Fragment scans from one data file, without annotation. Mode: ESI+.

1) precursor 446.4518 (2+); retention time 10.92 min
| mass/charge | norm. int. |
| :--- | :--- |
| 74.060 | 18 |
| 95.085 | 15 |
| 111.611 | 15 |
| 268.298 | 110 |
| 269.302 | 14 |
| 283.802 | 15 |
| 296.810 | 51 |
| 314.328 | 80 |
| 314.830 | 24 |
| 338.304 | 134 |
| 339.308 | 19 |
| 341.351 | 110 |
| 342.354 | 16 |
| 437.446 | 63 |
| 437.943 | 69 |
| 438.438 | 24 |
| 446.450 | 999 |
| 554.595 | 16 |

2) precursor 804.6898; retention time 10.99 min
| mass/charge | norm. int. |
| :--- | :--- |
| 184.073 | 999 |
| 185.076 | 237 |
| 186.077 | 107 |

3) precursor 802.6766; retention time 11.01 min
| mass/charge | norm. int. |
| :--- | :--- |
| 184.073 | 999 |
| 185.076 | 31 |
| 802.665 | 51 |

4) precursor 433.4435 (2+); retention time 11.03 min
| mass/charge | norm. int. |
| :--- | :--- |
| 62.230 | 45 |
| 64.135 | 52 |
| 78.765 | 59 |
| 91.295 | 89 |
| 142.241 | 58 |
| 154.188 | 54 |
| 213.131 | 58 |
| 261.154 | 59 |
| 265.819 | 59 |
| 268.299 | 143 |
| 271.453 | 75 |
| 312.290 | 128 |
| 314.328 | 115 |
| 341.354 | 139 |
| 424.941 | 86 |
| 433.442 | 999 |
| 590.054 | 65 |

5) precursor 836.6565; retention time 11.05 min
| mass/charge | norm. int. |
| :--- | :--- |
| 62.984 | 206 |
| 96.020 | 197 |
| 98.012 | 184 |
| 836.657 | 999 |

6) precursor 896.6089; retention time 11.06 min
| mass/charge | norm. int. |
| :--- | :--- |
| 168.118 | 202 |
| 261.034 | 209 |
| 403.849 | 203 |
| 408.703 | 202 |
| 701.287 | 234 |
| 739.556 | 591 |
| 798.632 | 999 |

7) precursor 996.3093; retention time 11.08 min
| mass/charge | norm. int. |
| :--- | :--- |
| 91.057 | 272 |
| 94.899 | 286 |
| 104.973 | 374 |
| 299.059 | 432 |
| 353.036 | 325 |
| 355.069 | 999 |
| 359.024 | 410 |
| 367.141 | 337 |
| 371.097 | 560 |
| 552.499 | 376 |
| 564.796 | 367 |
| 990.247 | 411 |

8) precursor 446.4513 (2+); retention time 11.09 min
| mass/charge | norm. int. |
| :--- | :--- |
| 74.060 | 13 |
| 83.085 | 14 |
| 91.295 | 14 |
| 192.701 | 22 |
| 268.299 | 110 |
| 296.811 | 44 |
| 305.816 | 15 |
| 314.328 | 70 |
| 314.832 | 17 |
| 338.304 | 126 |
| 339.307 | 18 |
| 341.352 | 113 |
| 342.355 | 14 |
| 437.445 | 49 |
| 437.944 | 65 |
| 438.441 | 18 |
| 446.450 | 999 |
| 554.599 | 23 |

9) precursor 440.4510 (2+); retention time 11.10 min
| mass/charge | norm. int. |
| :--- | :--- |
| 91.294 | 215 |
| 93.789 | 103 |
| 119.429 | 114 |
| 127.930 | 102 |
| 146.510 | 118 |
| 160.772 | 117 |
| 180.493 | 113 |
| 188.314 | 128 |
| 296.203 | 125 |
| 326.303 | 135 |
| 365.349 | 153 |
| 381.138 | 124 |
| 440.450 | 999 |

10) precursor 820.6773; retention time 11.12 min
| mass/charge | norm. int. |
| :--- | :--- |
| 82.942 | 125 |
| 184.072 | 999 |
| 523.458 | 152 |
| 586.643 | 142 |
| 687.102 | 157 |
| 796.840 | 198 |
| 820.673 | 182 |

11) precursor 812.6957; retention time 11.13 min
| mass/charge | norm. int. |
| :--- | :--- |
| 278.230 | 170 |
| 288.124 | 165 |
| 626.777 | 181 |
| 632.631 | 999 |

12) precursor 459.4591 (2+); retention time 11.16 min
| mass/charge | norm. int. |
| :--- | :--- |
| 74.980 | 127 |
| 77.287 | 133 |
| 85.482 | 113 |
| 91.296 | 176 |
| 92.828 | 135 |
| 109.755 | 138 |
| 123.000 | 151 |
| 144.968 | 129 |
| 183.097 | 143 |
| 219.766 | 138 |
| 262.905 | 302 |
| 341.351 | 266 |
| 459.459 | 999 |
| 545.072 | 152 |
| 582.781 | 162 |

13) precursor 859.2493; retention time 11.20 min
| mass/charge | norm. int. |
| :--- | :--- |
| 97.114 | 769 |
| 296.726 | 893 |
| 704.808 | 999 |
| 757.313 | 944 |

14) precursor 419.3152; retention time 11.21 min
| mass/charge | norm. int. |
| :--- | :--- |
| 57.070 | 367 |
| 71.085 | 999 |
| 85.101 | 569 |
| 149.023 | 769 |
| 162.067 | 282 |
| 256.942 | 272 |
| 347.729 | 275 |

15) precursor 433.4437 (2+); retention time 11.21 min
| mass/charge | norm. int. |
| :--- | :--- |
| 71.898 | 136 |
| 160.240 | 140 |
| 160.362 | 157 |
| 200.289 | 151 |
| 314.328 | 164 |
| 433.442 | 999 |
| 435.430 | 162 |
| 600.341 | 190 |

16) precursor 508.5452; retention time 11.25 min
| mass/charge | norm. int. |
| :--- | :--- |
| 56.066 | 42 |
| 231.945 | 40 |
| 274.762 | 40 |
| 294.783 | 55 |
| 303.134 | 46 |
| 508.543 | 999 |

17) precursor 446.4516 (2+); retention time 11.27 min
| mass/charge | norm. int. |
| :--- | :--- |
| 114.158 | 31 |
| 135.116 | 31 |
| 268.299 | 109 |
| 296.810 | 41 |
| 297.310 | 39 |
| 314.329 | 82 |
| 314.828 | 73 |
| 331.868 | 30 |
| 338.304 | 173 |
| 341.351 | 106 |
| 437.444 | 51 |
| 437.940 | 108 |
| 446.450 | 999 |
| 452.819 | 29 |
| 465.266 | 30 |
| 498.317 | 31 |
| 682.997 | 30 |
| 742.973 | 33 |

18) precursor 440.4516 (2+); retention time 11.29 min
| mass/charge | norm. int. |
| :--- | :--- |
| 88.902 | 81 |
| 91.294 | 123 |
| 91.538 | 75 |
| 126.089 | 107 |
| 138.350 | 88 |
| 147.439 | 93 |
| 172.352 | 95 |
| 278.130 | 97 |
| 326.302 | 150 |
| 341.351 | 133 |
| 347.993 | 100 |
| 431.441 | 119 |
| 435.135 | 110 |
| 440.449 | 999 |

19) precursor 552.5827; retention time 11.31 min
| mass/charge | norm. int. |
| :--- | :--- |
| 108.078 | 961 |
| 128.156 | 952 |
| 150.863 | 932 |
| 549.947 | 999 |

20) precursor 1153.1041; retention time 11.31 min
| mass/charge | norm. int. |
| :--- | :--- |
| 83.086 | 38 |
| 97.101 | 32 |
| 313.273 | 999 |
| 537.521 | 186 |
| 563.536 | 428 |
| 1138.155 | 40 |

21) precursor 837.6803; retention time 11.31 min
| mass/charge | norm. int. |
| :--- | :--- |
| 62.894 | 69 |
| 86.096 | 162 |
| 87.989 | 82 |
| 237.931 | 89 |
| 493.202 | 94 |
| 654.612 | 688 |
| 778.602 | 999 |
| 837.676 | 492 |

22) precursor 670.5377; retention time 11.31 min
| mass/charge | norm. int. |
| :--- | :--- |
| 71.086 | 95 |
| 123.856 | 57 |
| 162.910 | 69 |
| 313.272 | 999 |
| 378.263 | 65 |
| 429.040 | 69 |
| 537.520 | 563 |
| 567.065 | 69 |

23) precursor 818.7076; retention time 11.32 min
| mass/charge | norm. int. |
| :--- | :--- |
| 184.073 | 999 |
| 185.076 | 153 |
| 186.077 | 111 |

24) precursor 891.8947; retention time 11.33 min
| mass/charge | norm. int. |
| :--- | :--- |
| 257.096 | 180 |
| 289.716 | 173 |
| 341.353 | 999 |
| 605.591 | 626 |
| 829.695 | 233 |

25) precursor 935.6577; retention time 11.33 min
| mass/charge | norm. int. |
| :--- | :--- |
| 70.965 | 87 |
| 106.055 | 101 |
| 152.133 | 110 |
| 317.366 | 118 |
| 341.313 | 130 |
| 512.730 | 132 |
| 536.040 | 133 |
| 606.960 | 142 |
| 654.611 | 451 |
| 778.603 | 686 |
| 837.682 | 999 |
| 904.841 | 159 |

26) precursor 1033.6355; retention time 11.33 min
| mass/charge | norm. int. |
| :--- | :--- |
| 778.598 | 345 |
| 837.681 | 999 |
| 913.502 | 120 |
| 988.943 | 130 |

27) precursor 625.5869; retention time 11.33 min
| mass/charge | norm. int. |
| :--- | :--- |
| 61.821 | 772 |
| 67.817 | 794 |
| 74.671 | 894 |
| 77.661 | 785 |
| 80.611 | 773 |
| 91.292 | 999 |
| 101.703 | 857 |
| 146.660 | 977 |
| 148.117 | 836 |
| 155.114 | 767 |
| 165.782 | 822 |
| 252.408 | 930 |

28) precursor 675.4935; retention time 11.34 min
| mass/charge | norm. int. |
| :--- | :--- |
| 53.991 | 81 |
| 118.149 | 111 |
| 376.185 | 123 |
| 577.514 | 999 |
| 632.734 | 130 |

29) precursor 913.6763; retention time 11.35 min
| mass/charge | norm. int. |
| :--- | :--- |
| 76.905 | 36 |
| 184.073 | 999 |
| 194.093 | 37 |
| 247.110 | 34 |
| 301.802 | 37 |
| 318.039 | 38 |
| 335.907 | 38 |
| 336.083 | 37 |
| 422.669 | 42 |
| 598.372 | 49 |
| 607.223 | 38 |
| 815.694 | 70 |

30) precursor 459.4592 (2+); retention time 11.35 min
| mass/charge | norm. int. |
| :--- | :--- |
| 66.380 | 87 |
| 91.291 | 145 |
| 91.296 | 182 |
| 118.947 | 105 |
| 134.094 | 93 |
| 141.252 | 92 |
| 152.593 | 102 |
| 174.757 | 98 |
| 203.040 | 92 |
| 271.537 | 115 |
| 272.137 | 102 |
| 341.351 | 173 |
| 459.456 | 999 |
| 658.044 | 122 |

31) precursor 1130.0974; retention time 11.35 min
| mass/charge | norm. int. |
| :--- | :--- |
| 167.951 | 168 |
| 313.272 | 728 |
| 314.275 | 999 |
| 315.278 | 574 |
| 538.525 | 679 |
| 539.529 | 465 |
| 764.589 | 226 |

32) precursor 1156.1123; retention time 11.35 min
| mass/charge | norm. int. |
| :--- | :--- |
| 181.156 | 399 |
| 245.252 | 428 |
| 245.811 | 381 |
| 313.275 | 908 |
| 314.277 | 999 |
| 396.282 | 439 |
| 564.543 | 610 |
| 1087.076 | 505 |

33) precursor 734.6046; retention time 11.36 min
| mass/charge | norm. int. |
| :--- | :--- |
| 55.688 | 163 |
| 57.878 | 176 |
| 58.596 | 184 |
| 60.701 | 176 |
| 64.349 | 166 |
| 91.293 | 518 |
| 95.144 | 183 |
| 184.073 | 999 |
| 593.581 | 294 |

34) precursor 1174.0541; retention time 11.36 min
| mass/charge | norm. int. |
| :--- | :--- |
| 149.911 | 50 |
| 400.348 | 50 |
| 577.513 | 431 |
| 619.526 | 999 |
| 635.721 | 65 |

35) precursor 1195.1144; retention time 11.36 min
| mass/charge | norm. int. |
| :--- | :--- |
| 208.954 | 69 |
| 313.272 | 999 |
| 341.304 | 243 |
| 367.318 | 187 |
| 499.219 | 72 |
| 563.534 | 216 |
| 579.530 | 369 |
| 605.546 | 290 |
| 799.278 | 79 |
| 1117.691 | 95 |

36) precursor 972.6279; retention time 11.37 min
| mass/charge | norm. int. |
| :--- | :--- |
| 106.027 | 87 |
| 106.958 | 85 |
| 399.952 | 118 |
| 426.516 | 117 |
| 511.733 | 117 |
| 689.640 | 999 |

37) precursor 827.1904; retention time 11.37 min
| mass/charge | norm. int. |
| :--- | :--- |
| 63.955 | 44 |
| 133.130 | 57 |
| 178.066 | 55 |
| 184.073 | 999 |
| 185.076 | 66 |
| 343.077 | 52 |
| 654.609 | 108 |
| 778.603 | 84 |
| 779.615 | 98 |

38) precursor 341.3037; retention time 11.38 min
| mass/charge | norm. int. |
| :--- | :--- |
| 50.952 | 77 |
| 57.070 | 95 |
| 71.086 | 89 |
| 93.106 | 102 |
| 147.818 | 97 |
| 191.121 | 100 |
| 341.304 | 999 |

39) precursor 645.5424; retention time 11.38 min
| mass/charge | norm. int. |
| :--- | :--- |
| 170.884 | 58 |
| 219.276 | 58 |
| 263.227 | 55 |
| 276.795 | 55 |
| 362.365 | 55 |
| 479.902 | 72 |
| 645.541 | 999 |

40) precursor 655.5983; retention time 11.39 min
| mass/charge | norm. int. |
| :--- | :--- |
| 56.062 | 49 |
| 59.061 | 999 |
| 68.905 | 51 |
| 139.847 | 61 |

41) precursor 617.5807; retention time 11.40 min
| mass/charge | norm. int. |
| :--- | :--- |
| 106.121 | 116 |
| 109.062 | 98 |
| 313.273 | 202 |
| 314.277 | 469 |
| 315.280 | 493 |
| 316.282 | 186 |
| 342.308 | 347 |
| 343.311 | 463 |
| 344.313 | 304 |
| 361.430 | 113 |
| 459.474 | 128 |
| 582.542 | 999 |

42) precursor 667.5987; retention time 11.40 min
| mass/charge | norm. int. |
| :--- | :--- |
| 178.844 | 261 |
| 339.288 | 852 |
| 340.291 | 589 |
| 368.322 | 460 |
| 376.303 | 272 |
| 514.744 | 303 |
| 632.562 | 999 |

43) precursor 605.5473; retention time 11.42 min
| mass/charge | norm. int. |
| :--- | :--- |
| 56.956 | 186 |
| 120.081 | 259 |
| 149.936 | 224 |
| 151.994 | 225 |
| 174.036 | 191 |
| 272.948 | 244 |
| 474.489 | 236 |
| 605.550 | 999 |

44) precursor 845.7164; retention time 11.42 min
| mass/charge | norm. int. |
| :--- | :--- |
| 184.073 | 999 |
| 185.076 | 108 |
| 264.267 | 95 |
| 618.614 | 31 |
| 630.617 | 151 |
| 648.627 | 85 |
| 810.682 | 60 |

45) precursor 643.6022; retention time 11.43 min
| mass/charge | norm. int. |
| :--- | :--- |
| 166.193 | 169 |
| 248.279 | 195 |
| 339.287 | 192 |
| 340.292 | 439 |
| 341.297 | 466 |
| 342.306 | 440 |
| 343.310 | 385 |
| 359.942 | 176 |
| 608.561 | 999 |

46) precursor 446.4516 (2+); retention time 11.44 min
| mass/charge | norm. int. |
| :--- | :--- |
| 64.550 | 49 |
| 66.918 | 54 |
| 83.317 | 53 |
| 87.043 | 53 |
| 91.293 | 116 |
| 97.938 | 50 |
| 174.959 | 56 |
| 188.637 | 58 |
| 268.298 | 86 |
| 329.057 | 69 |
| 338.304 | 177 |
| 341.352 | 80 |
| 407.672 | 77 |
| 446.450 | 999 |
| 657.674 | 64 |

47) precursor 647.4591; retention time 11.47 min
| mass/charge | norm. int. |
| :--- | :--- |
| 108.948 | 123 |
| 147.953 | 117 |
| 393.364 | 161 |
| 537.292 | 175 |
| 647.451 | 999 |

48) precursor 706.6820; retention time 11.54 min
| mass/charge | norm. int. |
| :--- | :--- |
| 59.061 | 999 |
| 182.017 | 82 |
| 188.940 | 75 |
| 262.810 | 96 |
| 306.828 | 86 |
| 314.786 | 79 |
| 336.016 | 86 |
| 514.939 | 96 |

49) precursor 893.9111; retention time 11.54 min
| mass/charge | norm. int. |
| :--- | :--- |
| 66.889 | 232 |
| 80.910 | 264 |
| 82.031 | 270 |
| 184.072 | 390 |
| 341.351 | 999 |
| 549.684 | 372 |
| 646.367 | 299 |
| 893.899 | 492 |

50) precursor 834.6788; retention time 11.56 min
| mass/charge | norm. int. |
| :--- | :--- |
| 181.941 | 64 |
| 184.072 | 90 |
| 196.230 | 59 |
| 209.954 | 64 |
| 631.675 | 67 |
| 834.679 | 999 |

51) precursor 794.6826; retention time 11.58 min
| mass/charge | norm. int. |
| :--- | :--- |
| 179.841 | 289 |
| 264.268 | 999 |
| 294.317 | 399 |
| 315.961 | 337 |

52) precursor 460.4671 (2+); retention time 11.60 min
| mass/charge | norm. int. |
| :--- | :--- |
| 70.422 | 66 |
| 84.220 | 86 |
| 108.754 | 69 |
| 140.337 | 91 |
| 176.049 | 89 |
| 181.361 | 93 |
| 233.776 | 95 |
| 264.964 | 84 |
| 267.820 | 77 |
| 451.464 | 101 |
| 460.465 | 999 |
| 482.623 | 83 |
| 528.141 | 120 |
| 633.518 | 85 |
| 649.313 | 97 |
| 876.215 | 105 |

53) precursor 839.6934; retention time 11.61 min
| mass/charge | norm. int. |
| :--- | :--- |
| 78.138 | 319 |
| 91.296 | 401 |
| 95.703 | 318 |
| 123.768 | 318 |
| 314.525 | 380 |
| 656.629 | 739 |
| 780.613 | 999 |
| 839.687 | 472 |

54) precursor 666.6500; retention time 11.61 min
| mass/charge | norm. int. |
| :--- | :--- |
| 82.870 | 340 |
| 100.875 | 387 |
| 158.197 | 437 |
| 264.268 | 999 |
| 341.302 | 763 |
| 365.303 | 716 |
| 604.600 | 701 |
| 621.088 | 519 |
| 631.554 | 571 |

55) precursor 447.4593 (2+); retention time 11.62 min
| mass/charge | norm. int. |
| :--- | :--- |
| 71.085 | 21 |
| 74.060 | 16 |
| 91.293 | 25 |
| 234.338 | 15 |
| 268.298 | 139 |
| 287.302 | 18 |
| 296.809 | 47 |
| 314.327 | 67 |
| 314.830 | 25 |
| 340.319 | 153 |
| 341.354 | 100 |
| 438.452 | 58 |
| 438.948 | 65 |
| 439.446 | 21 |
| 447.458 | 999 |
| 554.597 | 24 |
| 747.539 | 16 |
| 822.767 | 17 |

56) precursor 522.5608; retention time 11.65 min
| mass/charge | norm. int. |
| :--- | :--- |
| 78.999 | 58 |
| 105.125 | 68 |
| 185.050 | 63 |
| 249.063 | 62 |
| 522.558 | 999 |

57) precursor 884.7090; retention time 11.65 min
| mass/charge | norm. int. |
| :--- | :--- |
| 62.129 | 58 |
| 62.675 | 59 |
| 67.348 | 57 |
| 81.297 | 70 |
| 89.164 | 65 |
| 184.072 | 999 |
| 531.186 | 85 |
| 884.710 | 137 |

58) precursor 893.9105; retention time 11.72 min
| mass/charge | norm. int. |
| :--- | :--- |
| 70.918 | 185 |
| 89.949 | 184 |
| 102.976 | 180 |
| 341.351 | 999 |
| 353.018 | 213 |
| 407.929 | 219 |
| 413.310 | 216 |
| 507.444 | 223 |
| 607.613 | 630 |
| 671.954 | 303 |
| 810.413 | 234 |
| 873.809 | 256 |
| 893.909 | 605 |

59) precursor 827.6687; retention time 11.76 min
| mass/charge | norm. int. |
| :--- | :--- |
| 163.171 | 246 |
| 178.178 | 317 |
| 320.319 | 277 |
| 348.320 | 273 |
| 416.153 | 262 |
| 564.976 | 299 |
| 768.590 | 999 |

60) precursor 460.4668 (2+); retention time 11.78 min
| mass/charge | norm. int. |
| :--- | :--- |
| 268.299 | 118 |
| 284.980 | 74 |
| 315.233 | 78 |
| 366.336 | 116 |
| 451.459 | 81 |
| 460.466 | 999 |
| 671.236 | 89 |

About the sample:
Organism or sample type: Homo sapiens
MS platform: Thermo Q Exactive Orbitrap
Sample: extract: butanol-methanol 1:1; material: prostate cancer cells; strain: CWR22res; genotype: empty vector control; condition: CWR22res_EV; chromatography: Reversed phase; Acquity CSH C18 (100 x 2.1mm, 1.7um)
Title: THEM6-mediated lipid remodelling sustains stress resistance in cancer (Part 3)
